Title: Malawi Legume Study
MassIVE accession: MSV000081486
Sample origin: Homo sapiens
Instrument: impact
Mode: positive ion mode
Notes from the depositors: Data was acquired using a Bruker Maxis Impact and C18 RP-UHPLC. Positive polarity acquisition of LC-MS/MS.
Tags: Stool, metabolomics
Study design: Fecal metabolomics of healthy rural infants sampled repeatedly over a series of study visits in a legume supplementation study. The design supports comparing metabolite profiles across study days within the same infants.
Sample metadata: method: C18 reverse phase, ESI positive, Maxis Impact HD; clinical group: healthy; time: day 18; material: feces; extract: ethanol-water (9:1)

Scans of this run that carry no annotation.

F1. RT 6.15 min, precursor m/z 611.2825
140.0681 -> I=91
180.1046 -> I=113
202.0835 -> I=639
299.1490 -> I=154
299.2006 -> I=91
312.1625 -> I=88
313.1488 -> I=665
314.1487 -> I=126
321.1204 -> I=173
324.1465 -> I=126
325.1533 -> I=413
331.2206 -> I=104
486.2007 -> I=176
518.3365 -> I=85
551.0626 -> I=101
569.0925 -> I=88
609.2703 -> I=542
611.2871 -> I=999

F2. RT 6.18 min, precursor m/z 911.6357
103.0537 -> I=57
104.1061 -> I=110
156.1416 -> I=71
268.0427 -> I=69
297.1271 -> I=117
317.1375 -> I=57
387.0214 -> I=60
390.1520 -> I=62
450.2687 -> I=69
460.2567 -> I=80
496.3340 -> I=93
518.3266 -> I=57
541.2973 -> I=64
607.3647 -> I=57
613.2091 -> I=71
755.0005 -> I=57
783.9613 -> I=64
911.6317 -> I=999

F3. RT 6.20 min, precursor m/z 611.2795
146.0637 -> I=87
158.0703 -> I=85
202.0770 -> I=192
202.1045 -> I=80
311.1430 -> I=209
313.1503 -> I=396
314.1552 -> I=82
325.1500 -> I=135
327.1770 -> I=287
328.1786 -> I=90
466.9039 -> I=80
480.3110 -> I=87
523.0096 -> I=82
544.3053 -> I=80
608.0303 -> I=80
608.2164 -> I=135
609.2699 -> I=364
611.2844 -> I=999

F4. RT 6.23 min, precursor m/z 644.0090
146.0926 -> I=61
207.0110 -> I=79
208.0023 -> I=63
208.9627 -> I=54
215.1349 -> I=61
221.2701 -> I=88
248.9277 -> I=79
254.9030 -> I=59
281.0225 -> I=66
317.0604 -> I=224
322.7981 -> I=61
324.1554 -> I=68
495.7607 -> I=54
516.7812 -> I=57
523.0637 -> I=57
578.1507 -> I=57
629.3251 -> I=63
644.0103 -> I=999

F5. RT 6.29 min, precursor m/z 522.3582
83.0869 -> I=38
86.0976 -> I=45
100.9398 -> I=51
104.1088 -> I=214
123.0786 -> I=41
168.0354 -> I=46
178.0311 -> I=39
184.0725 -> I=869
187.1028 -> I=43
313.2797 -> I=41
314.2838 -> I=45
339.2862 -> I=98
341.3047 -> I=51
388.8610 -> I=39
460.2090 -> I=39
519.3226 -> I=193
520.3284 -> I=120
522.3554 -> I=999

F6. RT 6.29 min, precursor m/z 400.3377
85.0280 -> I=999
118.0894 -> I=215
144.1070 -> I=423
147.0861 -> I=261
157.0631 -> I=184
181.1260 -> I=200
260.1159 -> I=223
296.1693 -> I=215
310.3122 -> I=238
323.2621 -> I=200
340.3574 -> I=238
341.2752 -> I=261
346.9958 -> I=292
354.1248 -> I=192
366.9980 -> I=476
383.2887 -> I=207
388.0116 -> I=223
398.3282 -> I=607

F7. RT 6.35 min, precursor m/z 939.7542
321.2074 -> I=80
339.2206 -> I=389
340.2241 -> I=40
345.2377 -> I=198
357.2313 -> I=475
358.2352 -> I=87
375.2424 -> I=185
639.4873 -> I=999
640.4900 -> I=380
641.4889 -> I=114

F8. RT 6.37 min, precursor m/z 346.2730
85.0207 -> I=82
129.0707 -> I=62
140.0680 -> I=108
163.0815 -> I=69
175.0384 -> I=79
179.0721 -> I=99
179.1450 -> I=72
202.0220 -> I=62
222.0878 -> I=69
251.1124 -> I=95
259.2307 -> I=95
279.1945 -> I=85
286.1667 -> I=62
288.2351 -> I=82
304.1626 -> I=115
309.2737 -> I=92
326.2401 -> I=66
346.2695 -> I=999

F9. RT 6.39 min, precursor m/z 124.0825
83.0375 -> I=713
83.0545 -> I=999
107.0636 -> I=808

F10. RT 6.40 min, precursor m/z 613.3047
81.0715 -> I=35
210.1949 -> I=36
239.1136 -> I=49
241.1322 -> I=35
276.1297 -> I=40
283.7796 -> I=52
299.1380 -> I=115
313.1530 -> I=76
314.1622 -> I=36
325.1489 -> I=86
327.0461 -> I=36
327.0973 -> I=51
327.1698 -> I=999
328.1751 -> I=91
329.1694 -> I=67
485.2711 -> I=34
544.3325 -> I=61
611.2905 -> I=121

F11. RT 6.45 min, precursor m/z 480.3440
104.1075 -> I=235
141.1639 -> I=95
184.0723 -> I=436
195.1063 -> I=130
199.0341 -> I=83
207.0832 -> I=95
207.1160 -> I=95
226.1401 -> I=80
240.0954 -> I=181
274.1575 -> I=92
299.2637 -> I=89
337.0988 -> I=229
339.2971 -> I=299
417.2084 -> I=86
427.3298 -> I=102
444.3584 -> I=95
454.3707 -> I=146
480.3472 -> I=999

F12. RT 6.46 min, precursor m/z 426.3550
85.0281 -> I=269
95.0863 -> I=31
139.1035 -> I=33
165.0903 -> I=85
186.1220 -> I=42
205.1215 -> I=42
239.1450 -> I=31
303.1686 -> I=37
307.0087 -> I=31
339.1887 -> I=58
341.0994 -> I=42
345.2910 -> I=35
358.8794 -> I=33
367.2834 -> I=70
406.2950 -> I=92
423.7209 -> I=33
424.3427 -> I=335
426.3606 -> I=999

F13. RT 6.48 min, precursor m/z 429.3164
85.0271 -> I=87
86.0348 -> I=77
146.1104 -> I=66
165.0948 -> I=81
166.0848 -> I=120
187.1393 -> I=64
218.0366 -> I=60
241.1439 -> I=53
255.1533 -> I=64
260.1374 -> I=68
267.2684 -> I=90
312.1670 -> I=64
358.1711 -> I=66
384.0777 -> I=62
426.3524 -> I=158
427.2189 -> I=77
427.3653 -> I=248
429.3188 -> I=999

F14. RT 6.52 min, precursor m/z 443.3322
89.0562 -> I=74
139.0329 -> I=61
142.9514 -> I=77
165.0303 -> I=74
165.0895 -> I=479
168.1150 -> I=63
203.1744 -> I=57
254.1541 -> I=66
287.0383 -> I=57
298.2477 -> I=61
311.1525 -> I=79
378.3116 -> I=57
383.3843 -> I=68
399.2276 -> I=98
402.1638 -> I=59
426.3349 -> I=68
441.3553 -> I=63
443.3354 -> I=999

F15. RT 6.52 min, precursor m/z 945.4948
111.0444 -> I=48
129.0519 -> I=53
142.9402 -> I=52
211.0580 -> I=46
239.1746 -> I=50
304.9778 -> I=57
311.1950 -> I=55
483.1162 -> I=48
489.8770 -> I=48
521.2998 -> I=52
642.1600 -> I=53
652.6295 -> I=53
673.2768 -> I=48
782.4408 -> I=64
803.2299 -> I=52
915.5137 -> I=53
943.4454 -> I=48
945.5044 -> I=999

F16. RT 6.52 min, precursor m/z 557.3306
79.0540 -> I=113
117.0507 -> I=77
130.0896 -> I=58
147.0149 -> I=80
155.0102 -> I=124
191.9363 -> I=63
226.9477 -> I=66
231.0882 -> I=66
243.0350 -> I=74
246.9821 -> I=61
287.1571 -> I=58
289.1117 -> I=58
299.2477 -> I=83
313.2774 -> I=201
357.1674 -> I=107
464.2111 -> I=72
555.3073 -> I=160
557.3279 -> I=999

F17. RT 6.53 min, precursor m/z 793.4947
129.0564 -> I=66
138.0558 -> I=52
314.2695 -> I=56
324.8970 -> I=56
358.0360 -> I=64
376.7600 -> I=91
402.9400 -> I=56
437.0177 -> I=52
457.2083 -> I=52
463.1674 -> I=52
747.5010 -> I=191
749.2021 -> I=75
755.2036 -> I=58
789.5172 -> I=52
790.4427 -> I=73
790.5900 -> I=71
791.5713 -> I=79
793.4892 -> I=999

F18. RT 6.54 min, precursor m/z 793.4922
168.0195 -> I=63
169.0368 -> I=52
184.0715 -> I=99
229.0688 -> I=74
231.0212 -> I=50
255.1654 -> I=50
278.9946 -> I=50
510.2554 -> I=67
521.3251 -> I=69
601.5573 -> I=58
603.2494 -> I=52
639.2593 -> I=67
657.2960 -> I=63
747.4832 -> I=208
773.5682 -> I=52
789.5546 -> I=110
791.4833 -> I=54
793.4985 -> I=999

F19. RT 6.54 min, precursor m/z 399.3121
85.0291 -> I=999
86.0336 -> I=91
95.0845 -> I=72
115.9542 -> I=113
133.9699 -> I=75
152.9778 -> I=64
179.0041 -> I=78
239.2272 -> I=89
245.9198 -> I=70
281.8104 -> I=86
310.3189 -> I=105
337.1112 -> I=75
337.2354 -> I=78
340.0001 -> I=86
341.2686 -> I=228
346.9869 -> I=81
355.2172 -> I=91
379.3317 -> I=70

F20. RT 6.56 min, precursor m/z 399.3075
85.0280 -> I=677
160.9795 -> I=41
190.9084 -> I=36
195.0350 -> I=35
207.9577 -> I=44
253.0180 -> I=36
265.1927 -> I=54
285.1321 -> I=41
289.0630 -> I=36
291.9451 -> I=46
310.1853 -> I=52
327.1265 -> I=39
341.2636 -> I=64
355.9604 -> I=42
367.9913 -> I=46
370.1833 -> I=52
378.0111 -> I=57
399.3100 -> I=999

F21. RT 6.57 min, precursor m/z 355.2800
85.0276 -> I=60
90.9757 -> I=46
97.0993 -> I=77
97.9921 -> I=48
123.0799 -> I=41
135.0847 -> I=67
165.0622 -> I=48
167.1093 -> I=82
237.0250 -> I=43
315.3034 -> I=53
321.1378 -> I=65
331.3046 -> I=82
331.8800 -> I=51
353.1944 -> I=120
355.2801 -> I=999

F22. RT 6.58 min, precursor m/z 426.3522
82.9451 -> I=64
85.0276 -> I=240
95.0825 -> I=55
100.1093 -> I=64
109.0966 -> I=69
140.0696 -> I=74
144.1030 -> I=128
165.0927 -> I=143
181.1118 -> I=59
196.9655 -> I=81
219.1761 -> I=64
274.1040 -> I=57
288.9134 -> I=114
304.1819 -> I=57
392.3369 -> I=62
424.2800 -> I=64
424.3364 -> I=231
426.3564 -> I=999

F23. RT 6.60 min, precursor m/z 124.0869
116.8905 -> I=28
124.0864 -> I=999

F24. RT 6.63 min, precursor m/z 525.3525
86.0939 -> I=71
88.0390 -> I=76
106.0486 -> I=169
184.0751 -> I=469
244.1644 -> I=76
250.2570 -> I=86
327.2018 -> I=73
331.1997 -> I=114
337.2811 -> I=108
341.3033 -> I=409
354.3072 -> I=103
389.2430 -> I=73
505.3235 -> I=73
509.4131 -> I=177
522.2813 -> I=124
522.3565 -> I=285
523.3611 -> I=333
525.3481 -> I=999

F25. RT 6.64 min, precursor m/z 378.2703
133.1035 -> I=191
135.1230 -> I=287
177.1026 -> I=209
189.1684 -> I=313
195.1181 -> I=417
213.1559 -> I=209
250.9877 -> I=217
259.2410 -> I=174
266.0764 -> I=165
279.1188 -> I=183
287.2340 -> I=183
319.1147 -> I=156
322.1339 -> I=278
335.2662 -> I=165
359.1481 -> I=174
361.3216 -> I=209
362.0450 -> I=200
378.2745 -> I=999

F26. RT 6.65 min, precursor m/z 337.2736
95.0850 -> I=104
97.1005 -> I=144
101.0701 -> I=112
120.0827 -> I=108
121.0993 -> I=104
122.1073 -> I=81
125.0948 -> I=239
139.1463 -> I=126
165.0552 -> I=153
180.0000 -> I=72
193.1600 -> I=99
213.0899 -> I=76
237.1016 -> I=130
273.7755 -> I=104
291.0972 -> I=130
335.0048 -> I=108
337.2714 -> I=999

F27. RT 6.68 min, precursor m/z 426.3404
79.0569 -> I=208
85.0285 -> I=999
112.0811 -> I=241
119.0103 -> I=241
135.1152 -> I=174
150.0517 -> I=168
165.1039 -> I=168
169.0449 -> I=161
173.1293 -> I=161
177.9807 -> I=161
184.0634 -> I=221
191.0352 -> I=168
236.9880 -> I=168
244.2111 -> I=208
253.0996 -> I=174
284.2430 -> I=181
367.2320 -> I=154
424.3424 -> I=630

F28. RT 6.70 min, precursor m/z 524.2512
89.0593 -> I=213
104.1109 -> I=141
133.0822 -> I=96
155.0091 -> I=160
184.0725 -> I=750
225.1702 -> I=91
290.0694 -> I=86
292.1842 -> I=81
327.2001 -> I=323
349.3300 -> I=72
355.2721 -> I=76
383.2625 -> I=88
456.7301 -> I=72
485.3678 -> I=136
510.4021 -> I=86
515.1367 -> I=88
522.3477 -> I=373
524.2545 -> I=999

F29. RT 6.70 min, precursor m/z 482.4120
104.1063 -> I=999
105.1086 -> I=122
125.0003 -> I=260
133.0878 -> I=130
162.1143 -> I=168
184.0732 -> I=403
193.0971 -> I=126
198.9753 -> I=118
238.9153 -> I=130
283.1745 -> I=558
313.2774 -> I=180
335.2028 -> I=151
339.2899 -> I=218
341.3061 -> I=395
348.8799 -> I=168
375.9514 -> I=155
381.0369 -> I=130
480.3296 -> I=369

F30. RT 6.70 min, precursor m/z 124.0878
123.0919 -> I=169
124.0405 -> I=33
124.0861 -> I=999

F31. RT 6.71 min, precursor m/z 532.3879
139.0718 -> I=156
151.1084 -> I=203
162.1149 -> I=234
163.1517 -> I=203
177.0561 -> I=172
179.9752 -> I=234
195.0970 -> I=179
212.8435 -> I=234
244.9575 -> I=156
267.2668 -> I=172
270.9538 -> I=203
299.1926 -> I=148
325.2702 -> I=156
328.2924 -> I=211
472.0012 -> I=265
473.2639 -> I=335
502.9710 -> I=164
532.3928 -> I=999

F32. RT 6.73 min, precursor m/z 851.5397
81.0343 -> I=98
159.1386 -> I=85
198.1076 -> I=79
233.1622 -> I=96
288.9346 -> I=96
296.9343 -> I=63
297.1212 -> I=68
377.2648 -> I=251
378.2704 -> I=74
481.9984 -> I=74
483.3354 -> I=60
620.3593 -> I=224
744.4931 -> I=79
748.4675 -> I=63
805.5242 -> I=147
848.6212 -> I=90
849.6697 -> I=128
851.5395 -> I=999

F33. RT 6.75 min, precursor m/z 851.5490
87.0446 -> I=999
138.0527 -> I=358
140.0667 -> I=433
158.9971 -> I=447
184.0713 -> I=686
259.9265 -> I=418
377.2684 -> I=447
378.2688 -> I=582
392.1516 -> I=358
420.0488 -> I=433
437.8373 -> I=433
515.9557 -> I=388
689.3862 -> I=418
805.5872 -> I=477
847.5825 -> I=850
847.6547 -> I=403
848.5392 -> I=597
848.6644 -> I=462

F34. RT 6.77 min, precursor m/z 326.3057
81.0616 -> I=67
83.0871 -> I=74
86.0919 -> I=55
95.0837 -> I=48
97.0991 -> I=175
109.1040 -> I=67
112.0827 -> I=62
122.1054 -> I=55
133.0962 -> I=71
149.1389 -> I=74
151.1455 -> I=39
182.0802 -> I=62
198.1251 -> I=74
235.0561 -> I=41
235.1700 -> I=55
309.2769 -> I=71
324.1923 -> I=117
326.3068 -> I=999

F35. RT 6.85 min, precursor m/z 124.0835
79.0504 -> I=13
83.0598 -> I=45
84.0446 -> I=11
122.1601 -> I=26
124.0863 -> I=999

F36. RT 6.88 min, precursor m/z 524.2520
83.0859 -> I=110
88.0353 -> I=159
173.0233 -> I=113
180.0985 -> I=83
184.0389 -> I=107
184.0740 -> I=999
204.1049 -> I=83
262.1418 -> I=116
283.1276 -> I=92
290.0631 -> I=98
291.0791 -> I=98
316.0829 -> I=187
341.3047 -> I=193
356.2598 -> I=107
383.2568 -> I=141
501.1110 -> I=120
522.3542 -> I=355
524.2472 -> I=625

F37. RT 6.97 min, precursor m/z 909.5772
87.0417 -> I=198
163.0835 -> I=75
215.1122 -> I=63
264.2678 -> I=75
343.2068 -> I=108
481.2189 -> I=80
487.3324 -> I=58
549.6878 -> I=103
555.0994 -> I=78
656.4349 -> I=60
719.6164 -> I=73
857.4423 -> I=63
863.5635 -> I=195
905.6278 -> I=70
906.3204 -> I=60
907.5681 -> I=60
907.6343 -> I=70
909.5719 -> I=999

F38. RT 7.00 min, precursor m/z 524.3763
104.1063 -> I=204
125.0010 -> I=57
173.0641 -> I=56
177.1698 -> I=53
179.0990 -> I=39
184.0436 -> I=65
184.0733 -> I=999
211.0505 -> I=45
239.0672 -> I=42
337.0986 -> I=54
341.3097 -> I=59
342.3124 -> I=39
379.3233 -> I=45
479.0021 -> I=48
507.4058 -> I=40
508.3095 -> I=90
522.3486 -> I=116
524.3724 -> I=884

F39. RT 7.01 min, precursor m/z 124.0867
83.0610 -> I=12
124.0862 -> I=999

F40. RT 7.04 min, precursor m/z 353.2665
80.9467 -> I=28
90.9751 -> I=26
93.0700 -> I=28
135.1178 -> I=22
152.0540 -> I=26
158.9620 -> I=27
184.0757 -> I=25
234.0866 -> I=22
241.1543 -> I=23
313.2859 -> I=38
314.2941 -> I=24
318.1062 -> I=26
325.9882 -> I=24
331.2150 -> I=47
331.3000 -> I=48
331.9191 -> I=29
334.9836 -> I=42
353.2661 -> I=999

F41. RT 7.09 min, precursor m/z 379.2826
99.0789 -> I=52
133.0363 -> I=57
136.0725 -> I=77
151.1501 -> I=47
158.9631 -> I=50
174.0562 -> I=62
184.0762 -> I=60
205.0821 -> I=55
221.0194 -> I=47
230.9206 -> I=42
234.0745 -> I=47
264.2830 -> I=57
277.0413 -> I=42
337.0989 -> I=62
343.2072 -> I=40
377.1803 -> I=40
377.2670 -> I=42
379.2865 -> I=999

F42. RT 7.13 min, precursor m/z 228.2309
80.9505 -> I=93
84.0794 -> I=55
98.0974 -> I=57
136.0982 -> I=50
144.1093 -> I=59
149.0947 -> I=71
158.9602 -> I=50
165.1330 -> I=43
186.9946 -> I=52
228.2310 -> I=999

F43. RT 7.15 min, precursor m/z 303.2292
91.0524 -> I=50
102.0631 -> I=52
111.1173 -> I=61
113.0599 -> I=52
123.1128 -> I=48
131.0852 -> I=40
135.1084 -> I=59
151.1459 -> I=42
166.1718 -> I=59
180.0804 -> I=48
180.0989 -> I=73
208.1189 -> I=36
221.1514 -> I=63
228.1278 -> I=69
245.2149 -> I=59
261.1389 -> I=40
287.2341 -> I=40
303.2321 -> I=999

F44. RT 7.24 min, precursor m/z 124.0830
83.0593 -> I=999
84.0410 -> I=575
84.0579 -> I=848

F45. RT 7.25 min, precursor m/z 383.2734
85.0276 -> I=79
87.0485 -> I=70
95.0868 -> I=67
120.0659 -> I=93
121.0610 -> I=58
128.1060 -> I=67
141.1007 -> I=114
159.1160 -> I=67
170.1030 -> I=76
201.1501 -> I=61
254.9334 -> I=64
275.0677 -> I=58
308.0328 -> I=129
364.3300 -> I=76
365.3238 -> I=88
379.2151 -> I=85
381.2009 -> I=143
383.2777 -> I=999

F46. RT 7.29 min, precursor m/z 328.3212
81.0683 -> I=47
85.0954 -> I=12
95.0841 -> I=56
97.0670 -> I=15
97.0993 -> I=11
101.9333 -> I=15
109.1016 -> I=35
114.9792 -> I=15
123.1149 -> I=15
153.1750 -> I=14
174.0325 -> I=13
207.1271 -> I=11
266.2472 -> I=11
267.2614 -> I=11
268.2731 -> I=20
310.3116 -> I=81
311.2955 -> I=131
328.3235 -> I=999

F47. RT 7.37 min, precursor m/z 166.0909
96.0785 -> I=54
107.0593 -> I=74
124.0679 -> I=179
124.0873 -> I=999
125.0659 -> I=141
125.0876 -> I=144
148.0889 -> I=119
149.0873 -> I=83
150.0610 -> I=77

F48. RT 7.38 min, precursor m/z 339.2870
121.1022 -> I=54
179.0683 -> I=34
263.2330 -> I=32
337.1063 -> I=999
337.2019 -> I=76
337.2646 -> I=33
339.2870 -> I=654

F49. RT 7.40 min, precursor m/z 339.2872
255.1969 -> I=25
306.3148 -> I=28
337.1040 -> I=810
337.1650 -> I=42
337.2705 -> I=63
339.2885 -> I=999

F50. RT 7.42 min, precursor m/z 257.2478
81.0685 -> I=111
83.0841 -> I=165
85.1003 -> I=245
89.0573 -> I=127
97.1068 -> I=92
101.0599 -> I=95
103.0777 -> I=95
109.1042 -> I=89
110.0900 -> I=89
117.0935 -> I=200
133.8900 -> I=115
137.1310 -> I=92
153.0379 -> I=76
175.0951 -> I=108
186.0063 -> I=105
191.1646 -> I=102
219.2085 -> I=130
257.2486 -> I=999

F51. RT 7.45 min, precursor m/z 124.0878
83.0626 -> I=22
124.0861 -> I=999

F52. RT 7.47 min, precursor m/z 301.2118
85.1015 -> I=12
99.1142 -> I=10
130.9486 -> I=11
133.0804 -> I=10
133.0994 -> I=9
175.9431 -> I=10
177.1181 -> I=13
181.1587 -> I=10
187.0651 -> I=11
192.8678 -> I=10
239.2393 -> I=16
240.2378 -> I=34
257.2494 -> I=30
258.2528 -> I=142
259.2490 -> I=24
276.2592 -> I=25
299.1535 -> I=10
301.2116 -> I=999

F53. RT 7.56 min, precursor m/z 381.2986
83.0770 -> I=30
161.9772 -> I=36
169.0645 -> I=28
174.9894 -> I=30
179.0442 -> I=38
179.1243 -> I=29
185.0117 -> I=43
216.1413 -> I=46
219.1416 -> I=28
263.1305 -> I=34
272.1708 -> I=28
338.3275 -> I=41
339.1882 -> I=69
357.1875 -> I=51
358.2032 -> I=49
379.1803 -> I=48
379.3331 -> I=33
381.3006 -> I=999

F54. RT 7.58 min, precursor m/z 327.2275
111.0820 -> I=58
112.1228 -> I=76
126.1013 -> I=68
127.1069 -> I=46
136.1202 -> I=48
153.1281 -> I=106
171.1363 -> I=54
181.2050 -> I=54
186.1542 -> I=52
204.0774 -> I=62
207.1216 -> I=58
211.0939 -> I=48
215.0869 -> I=58
248.2427 -> I=48
265.2570 -> I=86
267.1518 -> I=48
325.1650 -> I=104
327.2263 -> I=999

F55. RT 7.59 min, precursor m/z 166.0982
124.0872 -> I=999
125.0818 -> I=43
148.0875 -> I=40
150.0631 -> I=31
150.0834 -> I=43
166.0971 -> I=755

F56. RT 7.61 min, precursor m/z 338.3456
85.0630 -> I=562
111.0025 -> I=624
111.0721 -> I=968
112.0246 -> I=749
127.1125 -> I=999
142.1182 -> I=749
153.8533 -> I=936
172.0856 -> I=843
178.0828 -> I=905
221.0341 -> I=749
226.2183 -> I=593
240.1171 -> I=687
279.1250 -> I=874
295.1901 -> I=999
300.2882 -> I=780
312.2034 -> I=718
313.2308 -> I=500
336.1791 -> I=843

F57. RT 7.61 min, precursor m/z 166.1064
83.0596 -> I=41
107.0608 -> I=74
113.1100 -> I=61
121.0731 -> I=35
124.0859 -> I=999
125.0591 -> I=44
125.0826 -> I=157
126.0992 -> I=34
148.0865 -> I=39
149.0705 -> I=37
150.9974 -> I=41

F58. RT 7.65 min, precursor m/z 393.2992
83.0716 -> I=80
86.0941 -> I=77
90.9736 -> I=57
95.0885 -> I=109
105.9423 -> I=57
111.0396 -> I=61
139.0773 -> I=86
140.1010 -> I=64
159.1178 -> I=64
191.9928 -> I=89
201.1106 -> I=99
277.1162 -> I=121
315.1618 -> I=67
321.9558 -> I=77
327.2290 -> I=67
391.2388 -> I=83
391.3219 -> I=182
393.2948 -> I=999

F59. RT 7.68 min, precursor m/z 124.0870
116.9798 -> I=13
124.0865 -> I=999

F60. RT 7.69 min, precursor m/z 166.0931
84.0454 -> I=98
107.0579 -> I=50
108.9635 -> I=34
120.0797 -> I=84
124.0871 -> I=999
125.0725 -> I=203
127.0523 -> I=36
150.0686 -> I=32
166.0971 -> I=947
